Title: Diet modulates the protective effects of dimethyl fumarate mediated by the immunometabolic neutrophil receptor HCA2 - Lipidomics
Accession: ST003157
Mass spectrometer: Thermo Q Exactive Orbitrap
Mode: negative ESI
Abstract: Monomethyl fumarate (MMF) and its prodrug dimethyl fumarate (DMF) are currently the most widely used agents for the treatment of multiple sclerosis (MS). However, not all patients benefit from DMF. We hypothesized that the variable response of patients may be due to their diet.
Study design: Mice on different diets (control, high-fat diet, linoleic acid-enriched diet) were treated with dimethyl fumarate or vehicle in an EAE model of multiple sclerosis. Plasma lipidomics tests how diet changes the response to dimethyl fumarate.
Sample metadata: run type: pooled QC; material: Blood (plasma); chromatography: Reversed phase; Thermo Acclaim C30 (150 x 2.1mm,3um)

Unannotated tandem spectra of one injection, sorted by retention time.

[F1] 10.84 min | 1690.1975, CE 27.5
124.775:149
166.815:169
303.233:1000
304.236:280
309.280:334
1623.732:376

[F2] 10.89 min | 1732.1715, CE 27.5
283.264:257
303.233:1000
390.125:141
466.016:142
558.070:183
650.296:159
731.782:171
1017.288:159
1287.550:172
1454.644:193

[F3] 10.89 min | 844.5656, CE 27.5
91.973:393
91.979:249
143.981:60
259.243:85
281.249:251
283.264:330
303.233:1000
307.265:88
508.796:81
801.069:54

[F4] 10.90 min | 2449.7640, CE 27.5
219.280:108
223.181:97
236.458:119
281.249:393
283.265:393
303.233:1000
770.576:176
794.570:341
1647.988:182
1754.563:167

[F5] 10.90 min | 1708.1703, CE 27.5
129.939:457
152.968:486
203.448:564
211.846:552
223.168:573
235.316:580
303.233:882
399.324:724
862.377:938
876.660:1000

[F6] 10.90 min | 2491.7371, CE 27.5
172.269:653
262.100:718
303.232:972
313.429:1000
338.460:864

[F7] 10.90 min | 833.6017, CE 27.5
91.978:604
281.249:834
282.252:957
283.250:425
284.246:496
307.265:245
308.267:284
327.233:935
328.238:1000
347.092:237

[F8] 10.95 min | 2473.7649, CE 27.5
259.243:72
283.264:363
303.233:1000
304.237:61
508.339:118
794.570:583
795.582:64
1489.615:66
1823.028:58
2264.859:65

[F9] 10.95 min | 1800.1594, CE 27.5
123.760:549
133.087:488
153.404:516
176.016:553
208.445:555
288.214:703
290.597:675
303.235:1000
1010.151:889
1118.877:951

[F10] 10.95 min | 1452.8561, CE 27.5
158.046:356
306.083:1000
393.797:301
580.444:356
763.310:326
1452.852:877

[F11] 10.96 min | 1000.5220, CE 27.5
91.976:1000
102.950:440
112.880:192
146.940:506
181.778:231
468.291:254
516.179:223
750.099:299

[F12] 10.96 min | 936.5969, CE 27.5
91.974:836
93.917:164
127.003:1000
151.159:177
167.180:196
457.860:182
460.682:214
910.589:205

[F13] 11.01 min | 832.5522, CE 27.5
279.233:941
280.236:1000
281.245:601
282.252:422
283.242:247
283.264:269
284.268:308
307.264:191
327.233:611
772.576:223

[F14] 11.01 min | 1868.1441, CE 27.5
161.272:533
183.662:560
200.277:639
310.269:625
345.861:614
407.656:746
443.535:748
500.522:817
868.002:857
1661.681:1000

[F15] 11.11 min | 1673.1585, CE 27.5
223.000:77
241.013:227
283.264:236
305.249:343
419.255:85
422.433:62
581.309:83
769.416:61
887.565:1000
1546.779:72

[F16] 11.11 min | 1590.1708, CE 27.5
158.188:85
255.234:147
279.233:1000
281.248:625
283.265:135
325.960:105
744.558:212
770.571:274
969.047:132
1035.380:141

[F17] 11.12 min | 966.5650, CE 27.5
91.977:420
112.987:1000
171.006:80
183.115:75
265.880:86
722.679:103

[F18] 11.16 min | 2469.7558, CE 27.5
259.061:84
262.252:87
269.804:86
279.233:1000
283.264:265
375.007:92
528.601:98
537.472:95
770.569:516
1700.530:141

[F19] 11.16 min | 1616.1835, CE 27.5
168.044:15
224.070:16
279.233:1000
283.264:328
490.329:13
508.341:73
770.571:355

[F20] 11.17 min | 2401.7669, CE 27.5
168.044:13
224.069:11
279.233:1000
280.236:71
283.264:354
284.268:21
490.331:12
508.340:76
770.571:477
771.578:103

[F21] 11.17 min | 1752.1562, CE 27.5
162.866:498
187.351:557
220.290:641
388.386:752
403.773:796
469.864:702
520.600:833
618.721:863
1060.913:1000
1077.814:894

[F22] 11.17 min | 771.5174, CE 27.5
78.959:15
91.974:16
168.044:55
224.069:26
279.233:1000
280.236:673
283.264:347
284.268:233
508.339:19
509.345:26

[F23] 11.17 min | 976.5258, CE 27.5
86.899:203
91.974:1000
99.962:210
102.950:270
146.940:967
275.909:218
328.955:232

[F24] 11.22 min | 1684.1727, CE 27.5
189.626:77
208.413:88
221.848:96
279.233:1000
280.236:200
283.265:254
362.973:121
747.165:121
770.573:250
771.568:143

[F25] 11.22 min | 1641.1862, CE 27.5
279.233:1000
280.235:173
283.264:673
303.233:799
304.233:198
359.353:102
508.344:202
770.574:183
795.580:180
836.438:108

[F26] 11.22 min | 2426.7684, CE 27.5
256.543:124
279.233:1000
283.264:420
303.234:234
385.879:151
403.009:163
502.599:127
770.575:301
771.588:149
1036.259:142

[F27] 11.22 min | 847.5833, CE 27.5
61.988:1000
91.972:108
91.978:185
115.152:63
153.900:76
279.232:174
280.236:69
573.905:68
587.856:60
702.770:72

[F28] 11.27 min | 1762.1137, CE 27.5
146.939:1000
229.322:500
246.916:568
309.649:489
311.289:474
454.308:676
975.389:674
1142.021:747
1200.168:768
1617.153:853

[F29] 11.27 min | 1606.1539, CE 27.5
116.803:95
176.440:135
196.030:157
279.233:1000
283.264:282
377.734:191
390.542:182
449.090:196
636.205:195
661.463:207

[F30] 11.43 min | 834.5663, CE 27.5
91.975:208
259.244:65
280.236:120
281.239:97
283.241:160
283.269:273
303.233:1000
327.233:311
480.312:91
524.335:80

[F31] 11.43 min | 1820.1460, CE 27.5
171.020:464
277.741:701
295.448:637
507.407:713
736.275:974
798.715:869
864.926:1000

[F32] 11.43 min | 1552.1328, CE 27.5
146.470:92
283.264:407
298.496:140
303.233:1000
318.777:145
766.531:215
1123.795:188

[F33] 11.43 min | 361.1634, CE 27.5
62.044:74
86.059:75
91.977:609
100.020:74
183.877:71
221.155:709
236.106:1000
236.126:90
293.175:433

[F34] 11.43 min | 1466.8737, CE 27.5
306.083:1000
412.142:279
490.187:260
564.916:308
764.398:292
874.175:298
951.732:248
1032.986:276
1159.779:365
1466.868:833

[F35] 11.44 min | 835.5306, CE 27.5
91.974:814
284.270:353
303.232:1000
304.237:798
327.229:239
328.238:246
444.049:209
457.889:194
557.240:211

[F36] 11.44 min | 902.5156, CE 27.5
91.974:768
162.810:171
283.265:303
303.233:1000
710.340:172
766.538:262
786.370:186

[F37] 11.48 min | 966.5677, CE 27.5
91.973:61
112.987:1000
122.850:21
150.021:24
182.961:23
334.746:22
401.023:22
631.185:23
652.685:24
945.604:22

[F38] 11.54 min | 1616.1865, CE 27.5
206.247:103
279.234:1000
280.237:173
283.264:271
284.266:108
328.478:103
479.237:109
770.570:231
771.582:230
970.320:125

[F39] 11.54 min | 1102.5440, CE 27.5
91.975:424
112.987:1000
180.974:168
248.962:107

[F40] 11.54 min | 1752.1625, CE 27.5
149.658:500
151.103:568
152.307:604
152.865:468
212.466:698
260.670:625
301.328:661
434.627:787
504.289:1000
950.676:917

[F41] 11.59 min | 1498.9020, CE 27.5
128.964:250
215.187:292
306.084:657
732.145:321
1409.628:473
1498.892:1000

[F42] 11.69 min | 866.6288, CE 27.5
91.978:180
184.012:55
187.015:51
331.264:1000
418.682:53
448.870:53
492.347:73
640.870:54
720.101:57

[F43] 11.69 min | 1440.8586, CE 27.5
262.787:420
306.084:1000
535.425:415
645.837:430
877.600:457
1180.408:419
1440.842:773

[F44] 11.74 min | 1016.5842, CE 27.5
72.923:35
79.994:40
91.974:158
112.987:1000
191.867:42
197.788:44
266.234:48
577.754:40
593.559:43
755.615:45

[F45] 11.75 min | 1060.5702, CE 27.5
81.104:44
91.977:236
112.987:1000
119.021:40
235.951:42
250.128:47
275.743:46

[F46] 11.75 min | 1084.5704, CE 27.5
91.977:217
97.117:55
100.024:58
112.987:1000
140.011:76
180.975:82

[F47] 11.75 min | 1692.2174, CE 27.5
283.265:1000
284.268:166
305.219:158
305.249:798
306.252:261
329.248:685
330.252:168
796.583:227
821.592:194
1226.058:157

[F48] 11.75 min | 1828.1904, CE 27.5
150.492:569
165.022:610
168.286:532
240.534:666
261.173:768
406.638:906
528.868:995
550.985:1000

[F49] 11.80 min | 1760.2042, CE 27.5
160.522:608
165.318:784
180.167:792
204.387:708
208.055:725
247.171:1000
384.186:908

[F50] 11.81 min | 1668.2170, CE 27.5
283.265:376
284.266:133
305.249:1000
306.251:233
421.916:89
796.583:205
797.587:150
997.125:102
1142.655:113
1256.624:120

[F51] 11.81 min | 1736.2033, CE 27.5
152.815:615
601.916:780
749.930:885
752.712:866
887.209:714
1329.090:1000

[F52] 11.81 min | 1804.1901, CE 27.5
266.736:583
335.690:812
379.006:774
469.175:841
707.388:772
713.475:860
973.716:864
1204.435:1000
1426.794:913

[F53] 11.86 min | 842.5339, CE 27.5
91.976:626
168.045:338
203.198:163
283.242:477
287.879:180
327.233:1000
381.210:196
464.317:366
540.359:185
782.622:574

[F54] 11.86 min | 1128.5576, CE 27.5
91.976:155
112.987:1000
120.042:69
123.119:75
180.974:107
394.921:78

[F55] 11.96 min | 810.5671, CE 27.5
67.938:32
85.022:41
91.978:150
198.091:38
203.791:44
259.243:45
279.233:84
303.233:1000
524.337:97
810.566:51

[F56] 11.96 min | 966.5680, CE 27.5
91.974:492
109.976:136
112.987:1000
330.266:177
343.121:151
935.114:168

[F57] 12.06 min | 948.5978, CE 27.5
88.992:157
91.972:385
91.978:439
112.987:1000
334.678:170
483.324:211
538.919:176
604.630:196

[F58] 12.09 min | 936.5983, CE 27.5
91.974:705
112.987:1000
382.124:160
785.600:172

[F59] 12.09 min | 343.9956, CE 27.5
61.077:317
91.974:645
115.977:361
225.270:335
242.284:327
256.018:392
300.006:667
338.098:429
343.995:1000

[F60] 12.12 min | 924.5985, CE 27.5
91.976:188
109.882:40
112.987:1000
147.156:36
243.046:41
520.377:35
564.561:42
600.814:37
876.378:41
890.828:35
